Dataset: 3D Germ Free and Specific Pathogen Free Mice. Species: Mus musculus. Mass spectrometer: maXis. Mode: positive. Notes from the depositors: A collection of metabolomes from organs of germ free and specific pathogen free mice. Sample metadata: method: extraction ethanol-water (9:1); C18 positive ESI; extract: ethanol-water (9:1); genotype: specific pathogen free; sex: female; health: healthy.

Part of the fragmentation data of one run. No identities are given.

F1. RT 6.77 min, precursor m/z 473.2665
117.951:7 120.963:12 176.886:7 182.097:6 210.011:7 211.026:7 221.156:7 225.162:7 299.117:7 313.272:16 313.336:9 325.221:7 415.221:27 432.229:6 433.232:100 434.235:16 435.243:7 449.195:8

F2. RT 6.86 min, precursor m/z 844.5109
104.105:19 117.087:9 175.137:11 293.202:9 337.279:10 384.257:10 385.201:9 395.277:19 405.295:9 459.253:21 476.994:10 485.664:10 518.316:100 519.326:34 546.279:11 568.258:9 714.013:9 728.631:10

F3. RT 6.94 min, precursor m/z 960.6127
216.062:8 247.123:5 266.290:6 339.288:24 340.295:8 341.171:7 346.763:6 419.258:11 462.297:20 480.309:100 480.373:8 481.311:22 482.318:12 522.351:23 523.359:7 524.271:7 540.316:8 589.734:5

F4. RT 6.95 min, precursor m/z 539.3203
104.107:11 112.992:15 150.134:10 176.046:10 177.126:10 184.069:19 185.076:9 190.964:9 213.020:11 237.028:9 265.175:9 269.200:11 323.259:11 339.289:10 451.212:9 536.276:11 537.390:15 539.319:100

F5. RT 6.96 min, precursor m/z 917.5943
221.159:20 223.174:19 284.296:22 339.285:19 377.237:18 420.260:21 438.296:25 462.292:34 463.294:21 480.310:100 481.317:36 482.257:19 482.363:22 522.358:18 539.311:29 544.338:42 545.344:18 599.029:19

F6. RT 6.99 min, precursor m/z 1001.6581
104.106:9 184.062:11 341.244:8 411.933:8 425.503:10 469.310:9 477.250:9 486.339:9 504.363:11 511.324:11 522.357:100 523.361:46 524.352:16 544.336:20 545.338:17 561.312:9 711.323:8 844.941:8

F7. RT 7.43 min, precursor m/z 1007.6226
184.071:20 247.857:19 341.311:24 389.049:15 466.322:20 481.877:19 482.324:100 483.326:42 504.316:23 520.271:16 524.369:45 524.587:15 525.367:21 526.287:67 526.374:29 527.294:32 527.412:23 624.381:17

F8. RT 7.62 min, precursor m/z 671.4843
146.982:10 165.050:12 249.933:11 258.155:13 264.935:12 267.965:10 272.823:12 293.107:11 317.181:16 319.224:100 320.229:19 321.047:10 346.271:13 349.277:12 375.247:24 470.797:11 494.672:14 571.356:11

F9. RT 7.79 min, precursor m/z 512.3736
104.104:16 112.028:30 121.031:20 143.015:20 175.155:11 230.135:60 230.174:12 232.132:19 329.208:15 341.305:100 342.303:14 348.241:82 348.741:46 349.237:20 349.744:12 368.760:10 385.227:14 509.244:11

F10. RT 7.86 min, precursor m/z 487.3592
149.130:23 166.058:13 191.181:11 230.150:14 276.080:10 297.243:12 311.186:26 312.183:13 313.227:12 315.162:14 315.186:13 321.239:14 325.145:14 364.307:12 383.268:11 434.716:14 445.265:12 487.360:100

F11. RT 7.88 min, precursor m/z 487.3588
104.102:10 149.026:9 186.922:12 211.815:11 230.137:14 242.281:9 243.030:14 269.105:14 300.297:9 329.212:15 362.261:11 367.210:12 371.241:9 381.254:10 431.320:9 445.265:9 485.328:11 487.358:100

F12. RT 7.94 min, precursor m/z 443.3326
93.081:9 97.095:11 98.979:10 109.066:9 109.100:11 112.081:8 173.130:9 182.121:10 183.037:8 251.069:9 278.131:8 281.093:11 296.161:8 321.243:18 329.234:8 355.209:9 396.978:8 443.334:100

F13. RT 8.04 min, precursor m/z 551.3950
95.106:9 109.106:9 125.128:10 197.118:12 206.123:15 215.129:8 243.142:43 244.188:8 337.218:11 355.221:9 369.333:8 372.998:8 374.255:100 374.407:9 374.759:60 393.219:8 413.322:8 549.350:8

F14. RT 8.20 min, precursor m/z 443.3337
91.054:17 105.064:12 116.051:14 123.044:12 129.052:18 136.074:27 142.947:25 155.013:16 165.052:25 173.002:13 182.081:24 244.981:15 260.120:11 332.166:17 377.265:29 389.995:15 440.309:12 443.336:100

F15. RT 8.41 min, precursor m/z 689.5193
240.126:43 241.126:20 353.266:39 354.269:73 355.272:68 356.277:22 358.240:16 359.242:100 359.298:17 359.747:43 360.246:21 360.740:49 361.250:22 362.205:13 387.193:10 405.223:11 479.247:14 481.241:13

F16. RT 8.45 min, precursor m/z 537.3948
138.042:5 140.067:4 145.099:5 177.108:4 199.173:4 209.047:5 237.224:5 256.265:4 283.265:4 287.118:4 349.267:4 387.174:5 399.311:4 402.295:5 436.297:4 493.294:5 524.260:4 537.393:100

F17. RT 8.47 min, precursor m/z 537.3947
104.111:4 107.046:3 121.100:4 131.049:4 149.096:4 181.082:5 186.996:4 191.233:3 210.042:5 212.212:3 274.052:4 311.295:6 327.221:3 504.398:3 515.756:4 535.284:3 535.751:3 537.394:100

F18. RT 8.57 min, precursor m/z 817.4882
60.032:12 133.091:13 135.121:14 184.074:93 185.074:24 209.061:12 284.791:12 286.989:13 339.284:28 340.306:20 341.298:21 379.283:100 380.286:30 413.165:13 415.190:20 443.190:21 446.193:12 476.260:14

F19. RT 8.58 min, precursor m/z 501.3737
123.040:8 137.095:6 140.079:10 146.912:8 169.084:6 207.048:11 257.134:7 262.185:6 275.212:7 342.162:7 351.201:7 353.178:9 358.213:9 372.215:9 455.325:8 481.266:6 499.445:7 501.376:100

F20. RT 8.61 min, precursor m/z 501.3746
142.942:9 144.955:14 160.957:10 171.008:9 203.179:20 210.189:12 219.083:10 263.178:13 265.119:14 276.166:9 294.299:11 331.227:16 367.101:10 389.339:14 463.356:10 499.345:12 499.499:10 501.372:100

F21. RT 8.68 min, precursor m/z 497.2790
140.027:12 140.068:100 141.070:18 156.965:11 184.081:12 196.166:11 210.186:11 263.046:12 308.192:10 309.114:11 333.232:12 350.162:10 350.192:10 441.223:22 442.228:12 443.223:22 470.905:11 497.275:80

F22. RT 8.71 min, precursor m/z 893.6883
185.100:4 215.082:4 379.292:5 479.241:5 536.239:6 537.394:100 538.399:44 539.400:11 553.121:4

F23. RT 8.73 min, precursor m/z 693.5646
115.078:11 133.011:11 184.884:9 201.020:11 227.129:12 337.178:12 337.271:100 338.179:10 338.276:25 341.097:11 351.253:10 362.262:11 377.300:10 378.280:9 379.283:40 380.283:13 520.893:10 691.455:15

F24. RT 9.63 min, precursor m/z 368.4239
83.087:8 95.082:9 96.091:9 109.102:9 136.122:10 167.187:9 172.845:10 181.101:10 198.862:8 223.204:8 276.910:9 324.325:34 324.990:8 325.336:12 331.941:8 349.311:9 350.341:7 368.422:100

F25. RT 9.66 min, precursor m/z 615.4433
95.084:8 117.094:8 181.085:6 185.082:8 201.164:7 211.080:6 328.282:9 369.195:6 397.367:6 399.322:7 421.245:7 441.239:7 443.258:6 529.919:6 567.486:8 589.382:8 591.125:7 615.447:100

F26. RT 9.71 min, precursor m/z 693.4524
82.893:7 171.101:6 193.131:7 209.075:8 211.092:8 212.104:6 218.078:7 233.108:7 331.213:7 331.246:8 417.333:7 437.214:15 483.365:8 505.351:16 583.095:7 691.457:19 691.509:6 693.454:100

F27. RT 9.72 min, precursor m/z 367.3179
85.103:49 109.106:86 116.104:74 124.868:66 154.084:46 166.159:50 183.189:62 207.108:71 251.161:70 267.276:52 277.234:47 324.268:60 324.326:100 324.927:50 325.328:100 349.319:53 352.327:45 367.319:54

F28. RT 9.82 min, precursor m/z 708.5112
97.064:16 136.082:14 184.072:32 298.093:13 321.892:12 328.996:12 373.236:16 389.246:12 495.262:26 496.262:18 551.322:43 551.430:14 552.328:19 607.389:100 608.395:45 663.452:97 664.458:17 705.411:21

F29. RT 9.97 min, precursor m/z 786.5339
83.060:13 109.878:13 124.087:47 125.068:15 125.089:24 155.112:11 184.072:100 184.100:11 188.906:12 259.168:15 262.185:15 275.212:18 347.315:12 505.684:13 604.519:12 647.507:12 664.453:12 782.686:12

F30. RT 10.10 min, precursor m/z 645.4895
106.969:10 123.945:10 140.067:11 240.215:12 255.085:12 263.829:11 282.896:12 287.040:9 298.038:10 337.969:11 341.023:10 408.221:11 469.749:9 475.163:10 479.210:11 553.167:15 640.966:11 645.488:100

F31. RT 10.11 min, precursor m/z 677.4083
108.087:12 120.035:17 283.207:13 343.760:12 439.207:17 463.947:13 473.470:12 495.270:51 495.416:14 496.260:23 551.326:100 552.331:33 607.390:76 608.387:13 663.452:44 664.472:17 675.516:16 677.410:28

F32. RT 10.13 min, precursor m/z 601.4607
87.047:9 117.089:9 118.085:7 178.109:8 184.888:9 191.035:7 233.081:7 250.182:10 437.206:8 452.251:10 489.363:7 500.534:7 530.363:7 557.327:8 564.317:7 599.403:9 599.583:8 601.465:100

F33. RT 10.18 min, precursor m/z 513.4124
125.141:8 131.083:9 192.072:9 215.788:9 242.275:8 256.255:12 273.794:8 275.258:7 280.861:7 341.905:7 352.827:8 369.856:7 371.134:7 421.865:7 427.787:7 455.079:7 473.247:7 513.412:100

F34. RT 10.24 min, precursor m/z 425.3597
79.053:9 97.072:11 137.130:16 141.076:10 176.059:12 184.884:11 185.888:14 198.918:9 211.020:11 221.056:11 258.107:9 260.245:10 273.260:9 279.147:12 283.153:10 285.117:12 395.198:12 425.361:100

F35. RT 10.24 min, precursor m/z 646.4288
99.080:55 157.122:100 176.064:55 205.205:51 206.144:78 215.169:48 235.156:52 243.945:52 264.272:51 291.215:48 296.069:55 315.956:51 369.241:50 375.043:53 387.111:47 388.881:47 419.321:55 507.139:58

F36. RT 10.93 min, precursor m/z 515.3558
80.963:12 140.062:13 143.995:14 145.022:18 184.890:14 185.149:13 226.893:12 256.259:14 257.272:14 259.121:11 303.801:13 322.035:12 332.412:14 336.823:14 369.215:12 415.358:12 456.986:15 515.357:100

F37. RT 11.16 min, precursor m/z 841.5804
87.043:94 102.096:54 115.074:53 175.135:72 200.121:100 203.125:56 229.140:76 235.160:54 261.174:63 316.208:54 342.770:52 407.291:60 418.276:53 515.301:58 533.303:55 556.245:54 756.993:69 841.581:78

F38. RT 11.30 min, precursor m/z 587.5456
90.978:10 107.971:9 162.993:8 207.128:9 221.066:8 254.219:9 269.249:9 277.965:8 283.270:8 316.963:8 324.847:8 342.916:8 351.189:8 391.094:9 411.666:8 516.911:9 519.998:9 587.545:100

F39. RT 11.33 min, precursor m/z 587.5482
117.012:12 132.984:11 134.021:12 157.114:15 172.978:15 197.079:12 205.102:12 225.884:14 264.129:12 282.160:14 298.992:14 342.736:14 357.141:13 371.243:12 473.124:12 501.811:12 585.535:11 587.546:100

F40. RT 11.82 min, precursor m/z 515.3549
162.046:22 184.884:14 185.214:19 190.903:14 216.923:17 226.946:13 228.921:17 242.922:15 269.811:13 270.965:15 276.873:14 283.080:15 291.072:14 314.996:19 346.948:14 408.792:14 513.396:25 515.357:100

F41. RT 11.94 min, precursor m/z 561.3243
148.980:27 158.962:13 162.049:14 168.915:15 176.065:14 218.922:17 224.874:13 269.969:13 327.342:14 357.146:15 358.181:14 419.246:13 444.362:14 470.316:15 516.318:14 559.380:100 559.519:65 561.322:35

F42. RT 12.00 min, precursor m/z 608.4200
117.092:14 145.085:13 203.129:14 204.076:14 210.971:16 244.057:17 270.854:13 270.979:16 319.006:17 369.306:14 370.140:14 371.230:16 381.011:15 454.991:13 469.374:13 571.253:13 606.312:27 608.418:100

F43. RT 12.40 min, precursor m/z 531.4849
97.064:12 104.066:12 112.903:12 134.998:12 158.962:12 184.884:16 186.065:12 191.030:14 217.087:12 226.967:16 233.874:12 244.850:12 260.948:14 283.816:13 315.158:14 487.313:14 529.380:16 531.484:100

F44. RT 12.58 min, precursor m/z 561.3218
120.987:13 134.017:15 158.967:14 177.062:12 210.080:16 216.905:14 231.001:13 243.073:13 309.338:13 457.287:12 515.318:16 516.316:17 518.972:13 542.443:13 558.580:13 559.385:49 559.517:38 561.323:100

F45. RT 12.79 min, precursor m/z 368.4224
85.097:4 95.092:5 100.073:5 107.968:4 114.124:5 123.116:6 135.002:5 139.040:4 184.883:4 209.037:5 213.115:5 242.961:4 300.258:6 307.155:4 324.324:25 325.327:11 331.114:5 368.421:100

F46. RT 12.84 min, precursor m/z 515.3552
137.072:14 176.065:12 177.068:14 194.011:15 236.065:16 246.239:13 264.880:13 283.264:12 284.188:17 285.097:12 315.201:13 331.818:12 428.094:12 450.997:12 513.422:25 513.471:13 513.534:12 515.354:100

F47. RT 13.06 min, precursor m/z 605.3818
180.943:9 205.105:9 223.002:10 250.957:10 285.010:9 311.286:10 343.227:9 442.227:11 537.395:100 537.473:11 538.268:8 538.394:44 539.393:19 539.495:10 557.930:10 599.620:9 602.466:9 603.409:28

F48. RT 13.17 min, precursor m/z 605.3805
87.047:7 120.980:6 161.020:7 216.917:11 225.027:7 239.092:8 288.962:8 352.905:8 353.809:7 353.936:7 475.306:6 521.287:6 526.966:7 537.391:100 538.400:30 538.588:6 539.394:10 603.407:13

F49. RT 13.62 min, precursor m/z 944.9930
276.986:73 313.896:67 358.977:76 383.167:76 432.841:74 438.871:73 471.160:70 611.323:66 654.830:80 783.828:68 788.794:79 794.415:79 818.639:67 819.948:79 823.087:90 860.533:71 893.890:79 944.986:100
